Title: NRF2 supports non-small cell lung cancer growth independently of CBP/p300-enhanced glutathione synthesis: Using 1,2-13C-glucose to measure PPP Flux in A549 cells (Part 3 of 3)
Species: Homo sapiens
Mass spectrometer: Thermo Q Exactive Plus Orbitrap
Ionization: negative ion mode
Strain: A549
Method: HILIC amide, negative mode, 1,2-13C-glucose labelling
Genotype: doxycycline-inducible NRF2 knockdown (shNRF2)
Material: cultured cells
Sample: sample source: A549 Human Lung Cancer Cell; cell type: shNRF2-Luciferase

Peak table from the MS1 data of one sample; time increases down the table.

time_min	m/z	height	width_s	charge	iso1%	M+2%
8.42	61.987	4.5e6	9	-	-	-
8.42	116.927	3.8e6	6	-	-	-
8.42	168.989	2.8e6	104	-	-	-
8.42	88.039	2.7e6	3	-	-	-
8.42	114.055	1.0e6	2	-	-	-
8.42	84.950	1.5e6	22	-	-	-
8.43	119.034	5.1e5	6	-	-	-
8.43	88.039	2.6e6	3	-	-	-
8.43	135.020	7.5e5	5	-	-	-
8.47	119.016	8.9e5	6	-	-	-
8.49	88.039	2.4e6	1	-	-	-
8.49	78.958	4.1e5	147	-	-	-
8.49	134.046	1.4e6	1	-	-	-
8.49	135.020	7.2e5	2	-	-	-
8.50	114.055	1.0e6	23	-	-	-
8.50	88.039	2.4e6	2	-	-	-
8.51	119.034	5.1e5	7	-	-	-
8.51	82.953	4.0e6	1	-	-	-
8.52	116.927	3.8e6	5	-	-	-
8.53	96.968	1.7e6	5	-	-	-
8.53	135.020	6.9e5	1	-	-	-
8.54	61.017	5.3e6	3	-	-	-
8.55	142.019	7.6e5	22	-	-	-
8.57	135.020	7.0e5	5	-	-	-
8.59	61.017	4.9e6	1	-	-	-
8.59	130.086	1.0e6	26	-	-	-
8.59	179.037	3.9e5	3	-	-	-
8.60	116.927	3.6e6	15	-	-	-
8.60	61.987	4.3e6	4	-	-	-
8.60	119.016	9.6e5	18	-	-	-
8.61	61.017	5.3e6	1	-	-	-
8.61	88.039	2.4e6	3	-	-	-
8.62	61.017	5.3e6	3	-	-	-
8.63	134.017	5.7e5	34	-	-	-
8.63	135.020	7.1e5	4	-	-	-
8.64	96.968	1.7e6	5	-	-	-
8.65	88.039	2.4e6	2	-	-	-
8.65	61.987	4.1e6	2	-	-	-
8.67	61.017	5.1e6	2	-	-	-
8.69	61.017	5.2e6	2	-	-	-
8.69	82.953	4.4e6	4	-	-	-
8.69	88.039	2.4e6	1	-	-	-
8.69	115.002	5.0e5	3	-	-	-
8.71	61.987	4.2e6	3	-	-	-
8.71	88.039	2.3e6	1	-	-	-
8.71	134.046	1.4e6	13	-	-	-
8.75	61.017	5.3e6	3	-	-	-
8.75	88.039	2.4e6	2	-	-	-
8.75	82.953	4.2e6	2	-	-	-
8.75	61.987	4.2e6	4	-	-	-
8.76	82.953	4.2e6	2	-	-	-
8.76	88.039	2.3e6	1	-	-	-
8.77	133.013	4.9e6	50	-	-	-
8.78	96.968	1.6e6	4	-	-	-
8.78	135.020	7.5e5	6	-	-	-
8.78	119.034	5.1e5	14	-	-	-
8.79	82.953	4.3e6	2	-	-	-
8.79	61.987	4.0e6	2	-	-	-
8.79	133.013	5.0e6	8	-	-	-
8.79	88.039	2.4e6	2	-	-	-
8.79	154.946	1.5e6	81	-	-	-
8.80	96.968	1.6e6	2	-	-	-
8.80	61.017	5.2e6	1	-	-	-
8.83	88.039	2.3e6	2	-	-	-
8.83	61.987	4.0e6	2	-	-	-
8.84	116.927	3.4e6	1	-	-	-
8.84	114.055	9.8e5	34	-	-	-
8.84	84.950	1.5e6	34	-	-	-
8.85	61.987	4.3e6	2	-	-	-
8.85	82.953	4.2e6	2	-	-	-
8.85	142.019	6.1e5	2	-	-	-
8.86	119.034	5.4e5	4	-	-	-
8.86	116.927	3.7e6	5	-	-	-
8.86	179.037	4.6e5	19	-	-	-
8.88	88.039	2.3e6	2	-	-	-
8.88	89.023	2.0e6	12	-	-	-
8.89	112.050	1.2e6	76	-	-	-
8.90	130.086	8.7e5	2	-	-	-
8.91	96.968	1.6e6	2	-	-	-
8.92	82.953	4.2e6	1	-	-	-
8.92	88.039	2.2e6	2	-	-	-
8.92	61.987	4.1e6	4	-	-	-
8.92	61.017	5.1e6	2	-	-	-
8.93	82.953	4.2e6	2	-	-	-
8.93	96.968	1.6e6	2	-	-	-
8.96	61.017	4.9e6	1	-	-	-
8.97	119.016	9.0e5	8	-	-	-
8.98	61.017	5.2e6	2	-	-	-
8.98	82.953	4.1e6	2	-	-	-
9.01	61.017	5.2e6	1	-	-	-
9.01	96.968	1.6e6	66	-	-	-
9.01	88.039	2.4e6	12	-	-	-
9.01	142.019	6.7e5	17	-	-	-
9.01	119.034	5.5e5	10	-	-	-
9.02	61.987	4.1e6	5	-	-	-
9.02	60.017	3.7e5	2	-	-	-
9.03	61.017	5.3e6	3	-	-	-
9.03	91.030	9.5e5	53	-	-	-
9.04	82.953	4.2e6	1	-	-	-
9.06	61.017	5.3e6	2	-	-	-
9.08	61.017	5.2e6	4	-	-	-
9.11	130.086	8.9e5	22	-	-	-
9.12	115.039	6.0e5	264	1	11	-
9.14	61.017	5.3e6	3	-	-	-
9.14	82.953	4.2e6	7	-	-	-
9.14	61.987	4.0e6	2	-	-	-
9.14	91.030	9.2e5	18	-	-	-
9.16	61.987	4.1e6	5	-	-	-
9.17	61.017	5.0e6	1	-	-	-
9.17	119.016	9.6e5	11	-	-	-
9.20	61.017	5.1e6	4	-	-	-
9.22	134.046	1.3e6	10	-	-	-
9.23	61.017	5.2e6	4	-	-	-
9.25	88.039	2.2e6	5	-	-	-
9.26	116.927	2.7e6	9	-	-	-
9.26	115.003	5.5e5	41	1	12	-
9.27	61.987	3.9e6	1	-	-	-
9.28	116.071	3.5e5	95	-	-	-
9.29	135.020	8.8e5	42	-	-	-
9.29	179.037	4.5e5	42	-	-	-
9.29	61.017	5.0e6	1	-	-	-
9.30	61.987	4.1e6	2	-	-	-
9.30	88.039	2.0e6	2	-	-	-
9.30	134.017	6.2e5	38	-	-	-
9.31	61.017	4.9e6	1	-	-	-
9.31	130.086	7.6e5	3	-	-	-
9.32	82.953	4.2e6	6	-	-	-
9.33	88.039	2.2e6	3	-	-	-
9.33	89.023	2.1e6	46	-	-	-
9.37	88.039	2.2e6	1	-	-	-
9.37	154.946	1.8e6	105	-	-	-
9.38	117.018	3.4e5	100	-	-	-
9.39	82.953	4.2e6	3	-	-	-
9.42	123.901	5.2e5	90	-	-	-
9.42	112.984	4.5e5	81	-	-	-
9.43	142.019	7.4e5	21	-	-	-
9.43	119.034	6.0e5	32	-	-	-
9.43	129.055	5.3e5	243	-	-	-
9.43	82.953	4.6e6	6	-	-	-
9.43	155.001	4.2e6	172	-	-	-
9.43	61.987	3.9e6	4	-	-	-
9.43	114.055	8.6e5	34	-	-	-
9.44	134.017	5.9e5	52	-	-	-
9.45	61.017	4.9e6	1	-	-	-
9.46	130.086	8.1e5	15	-	-	-
9.47	119.016	9.4e5	22	-	-	-
9.49	115.003	5.4e5	32	-	-	-
9.51	116.927	2.6e6	16	-	-	-
9.53	82.953	4.2e6	2	-	-	-
9.54	133.013	5.2e6	4	-	-	-
9.54	134.046	1.2e6	40	-	-	-
9.56	111.019	7.7e5	121	-	-	-
9.58	130.086	7.8e5	5	-	-	-
9.59	61.017	5.3e6	3	-	-	-
9.59	61.987	3.8e6	2	-	-	-
9.61	133.013	5.1e6	12	-	-	-
9.61	61.017	5.3e6	1	-	-	-
9.61	135.020	7.7e5	14	-	-	-
9.62	61.017	5.2e6	3	-	-	-
9.62	82.953	4.5e6	5	-	-	-
9.62	119.016	9.7e5	6	-	-	-
9.63	119.034	5.6e5	6	-	-	-
9.64	61.987	3.8e6	2	-	-	-
9.64	179.037	4.2e5	4	-	-	-
9.65	61.987	3.6e6	2	-	-	-
9.66	82.953	4.2e6	1	-	-	-
9.66	84.950	1.6e6	23	-	-	-
9.67	130.086	7.1e5	9	-	-	-
9.68	61.017	5.0e6	1	-	-	-
9.72	82.953	4.4e6	8	-	-	-
9.72	179.037	3.9e5	4	-	-	-
9.72	119.034	5.3e5	6	-	-	-
9.75	88.039	1.8e6	2	-	-	-
9.77	61.017	5.3e6	2	-	-	-
9.77	119.016	8.7e5	6	-	-	-
9.77	142.019	6.8e5	22	-	-	-
9.80	88.039	1.9e6	7	-	-	-
9.81	119.016	8.2e5	2	-	-	-
9.81	89.023	2.0e6	16	-	-	-
9.82	61.017	5.2e6	3	-	-	-
9.82	61.987	3.8e6	21	-	-	-
9.82	130.086	6.9e5	35	-	-	-
9.83	84.950	1.6e6	13	-	-	-
9.83	116.927	2.5e6	14	-	-	-
9.84	135.020	7.6e5	11	-	-	-
9.84	115.039	6.0e5	30	1	7	-
9.84	82.953	4.2e6	3	-	-	-
9.86	119.034	5.9e5	35	-	-	-
9.87	82.953	4.2e6	2	-	-	-
9.87	119.016	8.4e5	3	1	5	6
9.88	82.953	4.1e6	2	-	-	-
9.91	61.017	5.3e6	3	-	-	-
9.91	119.016	7.9e5	1	-	-	-
9.92	88.039	1.7e6	1	-	-	-
9.93	133.013	4.7e6	15	-	-	-
9.93	116.927	2.4e6	2	-	-	-
9.97	88.039	1.9e6	5	-	-	-
9.97	84.950	1.5e6	4	-	-	-
9.97	119.016	8.8e5	6	-	-	-
9.98	82.953	4.3e6	4	-	-	-
